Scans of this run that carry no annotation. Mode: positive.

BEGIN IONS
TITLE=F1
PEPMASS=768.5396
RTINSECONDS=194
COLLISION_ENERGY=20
87.0439 18
87.0804 30
89.0595 100
101.0952 19
103.0756 54
133.0849 55
147.0987 51
177.1091 27
191.1263 28
205.1410 17
END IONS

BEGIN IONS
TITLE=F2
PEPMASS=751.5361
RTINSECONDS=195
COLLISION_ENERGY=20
87.0448 20
87.0810 16
89.0598 100
101.0600 20
103.0755 57
133.0845 57
147.0993 36
177.1093 35
191.1262 42
464.2845 17
END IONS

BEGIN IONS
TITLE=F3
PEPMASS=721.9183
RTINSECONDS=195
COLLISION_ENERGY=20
89.0601 90
101.0598 22
101.0967 26
103.0757 62
117.0916 19
133.0844 100
147.1000 52
177.1104 33
191.1252 34
205.1411 18
END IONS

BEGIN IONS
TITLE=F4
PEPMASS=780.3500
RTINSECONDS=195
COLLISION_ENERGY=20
87.0447 22
89.0601 100
101.0602 30
101.0959 31
103.0759 53
133.0844 69
147.0999 41
159.1358 24
177.1098 29
191.1259 27
END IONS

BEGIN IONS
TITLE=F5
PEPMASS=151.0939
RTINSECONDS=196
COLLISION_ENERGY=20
67.0544 52
123.0797 100
END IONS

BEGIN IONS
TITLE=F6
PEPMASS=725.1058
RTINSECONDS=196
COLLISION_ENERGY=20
87.0448 20
87.0812 22
89.0598 100
101.0969 21
103.0756 59
133.0840 67
145.1201 18
147.0992 36
191.1262 29
205.1415 19
END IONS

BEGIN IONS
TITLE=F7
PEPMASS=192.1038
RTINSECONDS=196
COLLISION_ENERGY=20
81.0690 14
89.0594 16
109.0651 11
111.0445 11
128.1053 100
130.0630 11
137.0591 17
155.0679 16
END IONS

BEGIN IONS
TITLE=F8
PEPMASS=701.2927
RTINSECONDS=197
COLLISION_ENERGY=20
87.0444 14
87.0808 15
89.0603 100
101.0961 23
103.0758 50
133.0851 57
147.0999 32
177.1107 18
191.1245 20
END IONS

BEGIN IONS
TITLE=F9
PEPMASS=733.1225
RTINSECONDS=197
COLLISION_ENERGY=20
89.0598 100
101.0591 22
101.0958 28
103.0762 69
117.0899 22
133.0850 66
147.1001 51
177.1096 26
191.1254 25
205.1425 18
END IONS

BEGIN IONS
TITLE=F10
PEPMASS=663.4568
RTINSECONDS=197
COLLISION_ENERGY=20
89.0601 100
101.0592 34
101.0973 34
103.0755 43
133.0841 69
147.1007 45
177.1094 36
315.1351 41
END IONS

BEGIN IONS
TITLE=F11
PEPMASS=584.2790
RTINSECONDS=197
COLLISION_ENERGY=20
89.0591 3
286.1310 9
299.1396 100
300.1430 21
582.2452 10
END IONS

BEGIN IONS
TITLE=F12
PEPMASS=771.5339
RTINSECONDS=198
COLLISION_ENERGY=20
73.0652 17
87.0438 17
89.0601 100
101.0952 17
103.0754 49
133.0839 64
145.1222 18
147.0993 34
177.1097 20
191.1255 21
END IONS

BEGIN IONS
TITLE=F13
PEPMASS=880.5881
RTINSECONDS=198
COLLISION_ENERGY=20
89.0596 19
103.0760 12
133.0840 10
600.5055 16
601.5171 38
602.5197 23
603.5345 100
604.5399 43
605.5508 22
863.5623 18
END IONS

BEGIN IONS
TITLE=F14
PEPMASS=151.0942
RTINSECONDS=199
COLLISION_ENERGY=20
89.0597 100
123.0792 64
END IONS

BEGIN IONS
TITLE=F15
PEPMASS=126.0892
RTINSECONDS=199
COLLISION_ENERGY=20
98.0600 63
126.0904 100
END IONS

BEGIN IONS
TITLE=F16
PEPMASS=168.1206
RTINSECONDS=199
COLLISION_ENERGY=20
67.0537 6
79.0545 10
81.0697 8
89.0599 100
95.0859 17
97.0638 6
107.0708 6
123.0794 12
151.0946 19
END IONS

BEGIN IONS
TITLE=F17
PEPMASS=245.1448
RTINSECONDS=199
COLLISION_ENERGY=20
79.0537 18
81.0699 24
95.0859 44
113.0597 21
123.0795 100
151.0734 34
169.0845 17
177.0891 19
213.1105 16
227.1272 19
END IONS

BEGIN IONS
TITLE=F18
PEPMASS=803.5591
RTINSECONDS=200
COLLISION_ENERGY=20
87.0808 33
89.0600 100
101.0959 19
103.0758 55
133.0849 84
145.1204 24
147.0995 46
159.1367 20
177.1101 26
191.1260 31
END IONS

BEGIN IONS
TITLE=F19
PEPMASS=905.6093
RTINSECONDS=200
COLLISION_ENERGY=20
89.0602 5
625.5262 7
626.5227 7
627.5378 100
628.5408 52
629.5466 17
630.5541 7
887.5662 14
888.5649 10
889.5742 5
END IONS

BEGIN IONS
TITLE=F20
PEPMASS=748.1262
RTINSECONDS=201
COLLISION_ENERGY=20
87.0802 21
89.0599 100
103.0754 51
117.0892 29
131.1043 19
133.0845 62
147.0994 52
159.1354 21
177.1100 23
191.1255 23
END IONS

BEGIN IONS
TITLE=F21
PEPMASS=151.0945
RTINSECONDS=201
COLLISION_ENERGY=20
89.0600 100
123.0802 37
END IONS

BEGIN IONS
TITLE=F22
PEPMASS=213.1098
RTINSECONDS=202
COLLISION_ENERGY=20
89.0600 100
133.0838 57
177.0911 63
END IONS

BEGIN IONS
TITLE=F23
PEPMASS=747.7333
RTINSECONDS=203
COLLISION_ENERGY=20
87.0443 20
87.0797 28
89.0598 100
101.0961 18
103.0761 56
133.0841 79
147.0994 37
177.1093 27
191.1263 28
205.1409 20
END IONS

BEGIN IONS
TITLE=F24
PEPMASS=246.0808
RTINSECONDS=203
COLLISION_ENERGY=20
79.0542 25
95.0856 57
105.0706 26
123.0797 100
151.0736 32
152.0700 23
177.0892 57
195.0991 38
213.1115 27
227.1263 24
END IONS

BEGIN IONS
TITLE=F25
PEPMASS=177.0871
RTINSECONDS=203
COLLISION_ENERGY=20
114.0911 100
END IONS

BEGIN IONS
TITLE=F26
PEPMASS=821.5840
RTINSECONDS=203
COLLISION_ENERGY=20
89.0597 100
101.0967 28
103.0756 40
133.0841 66
145.1212 25
147.1000 36
159.1350 21
END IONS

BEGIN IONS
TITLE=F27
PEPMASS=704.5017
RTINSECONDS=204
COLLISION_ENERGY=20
89.0599 100
103.0757 42
115.1107 15
133.0840 62
145.1219 15
147.0988 30
161.1171 15
177.1104 22
191.1278 19
249.1685 17
END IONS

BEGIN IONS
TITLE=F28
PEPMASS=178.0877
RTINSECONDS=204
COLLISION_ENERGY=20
114.0909 100
END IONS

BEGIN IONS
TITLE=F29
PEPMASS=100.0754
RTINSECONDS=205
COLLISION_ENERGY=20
100.0759 100
END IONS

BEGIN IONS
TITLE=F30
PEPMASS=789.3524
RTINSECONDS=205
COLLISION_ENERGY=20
87.0800 34
89.0599 100
103.0762 71
115.1124 23
133.0840 83
145.1204 43
147.1004 48
177.1108 26
191.1258 29
205.1420 28
END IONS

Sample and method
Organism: Homo sapiens
Acquired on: Bruker Impact II QqTOF
Study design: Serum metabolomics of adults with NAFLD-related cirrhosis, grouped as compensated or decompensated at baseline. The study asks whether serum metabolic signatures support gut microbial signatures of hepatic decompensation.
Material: serum
Method: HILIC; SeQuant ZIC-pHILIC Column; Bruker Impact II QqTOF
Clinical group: compensated NAFLD-related cirrhosis
Sample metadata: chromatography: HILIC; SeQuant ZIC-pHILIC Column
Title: Cirrhosis-related metabolomics study
Repository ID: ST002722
